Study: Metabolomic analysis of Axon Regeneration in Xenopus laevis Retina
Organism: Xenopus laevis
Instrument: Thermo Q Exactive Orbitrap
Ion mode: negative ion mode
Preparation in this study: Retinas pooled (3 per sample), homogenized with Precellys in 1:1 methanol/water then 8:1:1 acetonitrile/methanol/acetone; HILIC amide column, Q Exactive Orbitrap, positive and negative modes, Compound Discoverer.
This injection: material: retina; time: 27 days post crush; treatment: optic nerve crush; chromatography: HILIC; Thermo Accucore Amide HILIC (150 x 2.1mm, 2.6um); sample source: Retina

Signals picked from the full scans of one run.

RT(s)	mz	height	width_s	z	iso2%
881	231.932	3.7e3	6	-	-
881	236.087	3.6e3	12	-	-
881	171.831	3.4e3	6	-	-
881	325.185	3.4e3	16	-	-
881	411.653	3.3e3	7	-	-
881	179.841	3.2e3	4	-	-
881	157.872	3.1e3	6	-	-
881	179.902	3.0e3	12	-	-
881	258.991	3.0e3	4	-	-
881	117.928	2.9e3	8	-	-
881	306.919	2.7e3	19	-	-
881	127.896	2.7e3	5	-	-
881	156.056	2.7e3	5	-	-
881	211.973	2.6e3	13	-	-
881	332.922	2.6e3	7	-	-
881	146.031	2.5e3	10	-	-
881	252.109	2.4e3	9	-	-
881	154.880	2.4e3	9	-	-
881	182.988	2.4e3	13	-	-
881	228.903	2.3e3	9	-	-
881	105.959	2.3e3	8	-	-
881	339.200	2.2e3	4	-	-
881	231.921	2.2e3	6	-	-
881	209.061	2.2e3	10	-	-
881	398.951	2.2e3	4	-	-
881	210.842	2.1e3	8	-	-
881	284.081	2.0e3	6	-	-
881	183.889	2.0e3	18	-	-
881	223.798	2.0e3	8	-	-
881	265.851	2.0e3	6	-	-
881	229.884	2.0e3	4	-	-
881	224.077	2.0e3	12	-	-
881	270.065	1.8e3	12	-	-
881	171.860	1.8e3	9	-	-
881	189.861	1.7e3	6	-	-
881	114.989	1.6e3	10	-	-
881	215.868	1.6e3	4	-	-
881	340.684	1.6e3	4	-	-
881	473.707	1.5e3	6	-	-
881	254.906	1.5e3	6	-	-
882	161.841	2.0e4	6	-	-
882	116.927	2.0e4	6	-	-
882	140.912	1.4e4	5	-	-
882	188.897	1.3e4	8	-	-
882	164.839	1.2e4	6	-	-
882	153.868	1.1e4	7	-	-
882	200.119	9.1e3	7	-	-
882	214.135	8.7e3	7	-	-
882	437.688	7.9e3	7	-	-
882	125.899	7.7e3	6	-	-
882	203.799	7.4e3	6	-	-
882	166.915	7.0e3	5	-	-
882	135.894	6.1e3	6	-	-
882	150.886	6.0e3	12	-	-
882	222.080	5.4e3	16	-	-
882	258.819	4.9e3	7	-	-
882	383.157	4.8e3	16	-	-
882	168.912	4.3e3	8	-	-
882	72.942	4.1e3	4	-	-
882	240.005	3.0e3	5	-	-
882	150.941	3.0e3	8	-	-
882	189.921	2.9e3	8	-	-
882	233.918	2.7e3	15	-	-
882	120.927	2.6e3	5	-	-
882	245.947	2.4e3	5	-	-
882	282.067	2.4e3	16	-	-
882	789.402	2.2e3	4	-	-
882	145.923	2.2e3	7	-	-
882	192.019	2.0e3	6	-	-
882	169.863	1.9e3	15	-	-
882	87.714	1.8e3	7	-	-
882	265.148	1.7e3	8	-	-
882	165.985	1.7e3	8	-	-
882	114.016	1.7e3	16	-	-
886	82.953	9.7e3	9	-	-
892	162.838	3.6e4	4	-	-
892	94.924	1.4e4	4	-	-
892	164.839	1.0e4	4	-	-
892	286.081	8.7e3	8	-	-
892	129.975	7.4e3	4	-	-
895	87.714	1.5e3	14	-	-
898	144.923	2.0e4	8	-	-
898	128.959	1.9e4	3	-	-
898	129.975	6.6e3	4	-	-
